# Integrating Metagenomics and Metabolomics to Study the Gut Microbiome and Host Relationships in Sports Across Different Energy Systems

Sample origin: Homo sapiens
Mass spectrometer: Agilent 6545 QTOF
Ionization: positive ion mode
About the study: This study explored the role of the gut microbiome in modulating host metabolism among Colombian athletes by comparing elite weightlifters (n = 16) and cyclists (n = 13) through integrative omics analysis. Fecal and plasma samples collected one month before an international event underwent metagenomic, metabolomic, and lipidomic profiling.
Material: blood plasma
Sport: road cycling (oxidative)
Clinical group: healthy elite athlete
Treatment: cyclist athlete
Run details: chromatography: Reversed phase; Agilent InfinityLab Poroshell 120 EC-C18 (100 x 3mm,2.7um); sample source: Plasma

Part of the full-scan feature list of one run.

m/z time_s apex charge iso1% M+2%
329.248 883 1.9e4 - - -
782.572 884 6.4e5 1 47 -
675.545 884 1.3e5 1 41 10
804.553 884 1.3e5 1 47 -
697.527 884 3.3e4 1 40 -
820.527 884 1.5e4 1 49 -
786.657 885 3.1e4 - - -
313.274 889 1.7e4 1 24 -
368.426 892 1.1e5 1 30 4
509.382 892 1.1e4 1 34 -
282.280 893 2.1e4 1 18 -
496.385 893 1.0e4 1 25 -
552.404 894 3.8e4 1 34 6
269.227 894 1.5e4 - - -
305.248 897 1.4e4 - - -
313.275 905 7.2e4 1 19 -
239.238 905 3.4e4 1 20 -
353.267 905 2.1e4 1 22 -
257.248 905 1.7e4 - - -
691.531 905 1.6e4 1 38 -
109.101 905 1.3e4 - - -
95.086 905 1.2e4 - - -
331.285 905 1.1e4 - - -
376.319 906 2.3e4 1 20 -
533.382 907 1.3e4 1 33 -
697.527 908 5.1e4 1 42 11
337.167 908 4.6e4 1 21 36
263.237 908 1.7e4 1 22 -
489.356 908 1.2e4 1 35 -
535.399 908 1.2e4 1 38 -
822.538 908 1.1e4 1 50 -
808.586 909 3.4e5 1 48 -
804.553 909 3.2e5 1 48 -
780.553 909 2.6e5 1 46 -
830.569 909 1.3e5 1 49 -
832.582 909 7.0e4 1 42 -
754.538 909 6.9e4 1 42 -
782.631 909 5.8e4 - - -
790.574 909 4.1e4 1 46 -
816.589 909 4.0e4 1 50 -
778.537 909 3.8e4 1 45 -
820.527 909 2.6e4 1 48 -
856.584 909 2.2e4 1 56 -
796.528 909 2.1e4 1 47 -
764.558 909 2.0e4 1 50 -
798.541 909 1.7e4 1 46 -
824.557 909 1.4e4 1 51 26
814.572 909 1.1e4 1 49 -
807.632 909 1.0e4 - - -
756.555 910 5.9e4 1 41 -
742.576 910 2.2e4 1 49 -
754.574 910 1.2e4 - - -
732.555 911 8.0e4 1 40 -
786.659 911 3.3e4 - - -
795.610 911 3.3e4 - - -
770.605 911 2.7e4 - - -
336.327 912 1.5e4 1 28 -
512.469 922 2.7e4 1 27 -
538.485 923 1.4e4 1 49 -
732.608 929 1.3e4 - - -
371.102 930 2.2e4 1 31 24
223.064 930 1.1e4 - - -
355.070 930 1.0e4 - - -
701.561 932 3.9e5 1 40 -
538.424 934 1.3e4 1 56 -
703.577 935 5.2e5 1 41 -
184.074 935 5.0e4 1 8 -
371.101 936 1.2e4 - - -
564.440 944 1.1e4 1 39 11
758.686 948 2.3e4 - - -
433.368 948 1.6e4 1 29 -
469.390 949 5.8e4 1 29 -
491.372 949 1.5e4 1 31 -
521.421 953 4.7e4 1 35 8
503.410 953 1.1e4 1 34 -
780.555 954 1.3e6 1 54 -
806.572 954 4.9e5 1 47 -
828.553 954 1.7e5 1 48 -
725.558 954 1.6e5 1 41 10
804.554 954 1.2e5 1 45 -
796.527 954 1.1e5 1 47 28
832.584 954 8.1e4 1 53 -
723.542 954 6.9e4 1 47 -
790.574 954 2.8e4 1 47 -
856.584 954 2.5e4 1 57 -
816.590 954 2.5e4 1 54 -
796.616 954 2.3e4 - - -
754.538 954 1.9e4 1 50 -
313.168 954 1.9e4 1 21 35
561.414 954 1.8e4 1 38 -
778.538 954 1.8e4 1 44 -
354.195 954 1.6e4 1 18 34
844.527 954 1.4e4 - - -
824.557 954 1.3e4 - - -
764.560 954 1.2e4 1 54 -
814.574 954 1.1e4 1 62 -
741.532 954 1.1e4 - - -
820.586 954 1.0e4 - - -
406.330 955 9.9e4 1 26 4
338.343 956 5.7e5 1 25 3
801.554 956 8.4e4 1 53 15
219.175 956 3.4e4 1 20 -
321.316 956 1.4e4 1 32 -
384.348 956 1.2e4 - - -
339.382 956 1.2e4 - - -
565.406 956 1.2e4 1 44 -
422.304 956 1.0e4 1 29 -
540.499 958 1.1e4 1 46 -
563.430 959 2.7e4 1 42 -
281.248 960 1.9e4 - - -
469.390 965 1.9e4 1 32 -
419.316 966 1.2e4 - - -
491.372 966 1.0e4 1 31 -
758.577 967 1.5e6 - - -
780.557 967 1.4e6 1 66 -
759.577 967 1.4e6 1 60 19
810.602 967 2.6e5 1 46 -
758.671 967 2.1e5 - - -
828.553 967 1.7e5 1 46 -
725.558 967 1.7e5 1 42 9
796.527 967 1.5e5 1 50 26
832.584 967 1.2e5 1 49 -
804.553 967 1.1e5 1 46 -
834.602 967 1.0e5 1 48 24
760.648 967 7.5e4 - - -
830.566 967 6.7e4 1 41 -
794.607 967 6.6e4 - - -
792.591 967 5.1e4 1 48 -
806.631 967 4.9e4 - - -
723.543 967 4.6e4 1 53 -
744.590 967 3.6e4 1 46 -
744.556 967 3.5e4 - - -
816.589 967 3.3e4 1 43 -
796.614 967 3.2e4 1 43 -
796.582 967 3.2e4 1 49 -
811.667 967 2.9e4 1 63 -
856.584 967 2.9e4 1 56 -
790.574 967 2.6e4 1 47 -
766.537 967 2.2e4 1 48 -
754.538 967 2.0e4 1 40 -
813.683 967 2.0e4 1 46 19
734.569 967 1.9e4 1 44 14
731.607 967 1.8e4 - - -
339.183 967 1.8e4 1 24 36
778.538 967 1.7e4 1 47 -
818.602 967 1.7e4 - - -
814.573 967 1.7e4 1 57 -
824.557 967 1.5e4 - - -
764.560 967 1.4e4 1 49 -
771.610 967 1.3e4 - - -
802.540 967 1.3e4 1 56 -
844.527 967 1.3e4 1 57 -
772.617 967 1.2e4 1 47 -
820.620 967 1.2e4 1 50 -
822.542 967 1.2e4 1 59 -
741.533 967 1.2e4 - - -
798.599 967 1.1e4 1 48 -
752.522 967 1.1e4 1 45 -
833.648 967 1.1e4 - - -
790.621 967 1.1e4 1 36 -
848.552 967 1.1e4 1 50 -
835.660 967 1.0e4 1 62 24
281.248 974 2.2e4 1 24 -
563.430 974 1.8e4 1 42 -
310.311 975 6.0e4 1 22 -
745.559 975 1.5e4 - - -
623.454 975 1.1e4 2 91 -
518.370 976 1.9e4 1 26 -
381.301 976 1.2e4 - - -
601.441 978 2.2e4 2 63 -
579.427 981 2.2e4 2 68 -
557.414 984 1.7e4 2 63 -
759.645 985 9.7e4 - - -
535.401 986 1.6e4 2 51 -
494.567 986 1.2e4 1 34 -
773.591 989 1.4e4 - - -
640.589 990 4.3e4 1 43 12
730.540 990 3.1e4 1 44 -
336.327 990 2.6e4 1 29 -
647.514 990 1.5e4 1 45 -
406.330 992 1.5e4 - - -
341.306 992 1.2e4 - - -
340.358 992 1.1e4 1 30 -
666.604 993 1.4e4 1 49 -
610.579 993 1.1e4 1 39 -
772.588 994 2.8e4 - - -
531.409 995 2.3e4 1 37 13
796.586 995 1.6e4 - - -
563.429 995 1.3e4 1 38 -
484.343 996 1.3e4 1 36 -
416.353 997 1.7e4 1 31 -
628.195 998 1.6e4 1 59 50
371.102 998 1.2e4 1 34 -
366.374 1000 1.2e4 1 32 -
832.634 1000 1.1e4 - - -
789.618 1003 2.4e4 - - -
568.429 1009 1.9e5 1 43 9
700.559 1009 1.2e4 - - -
656.532 1011 1.6e4 1 35 -
762.593 1012 5.5e4 - - -
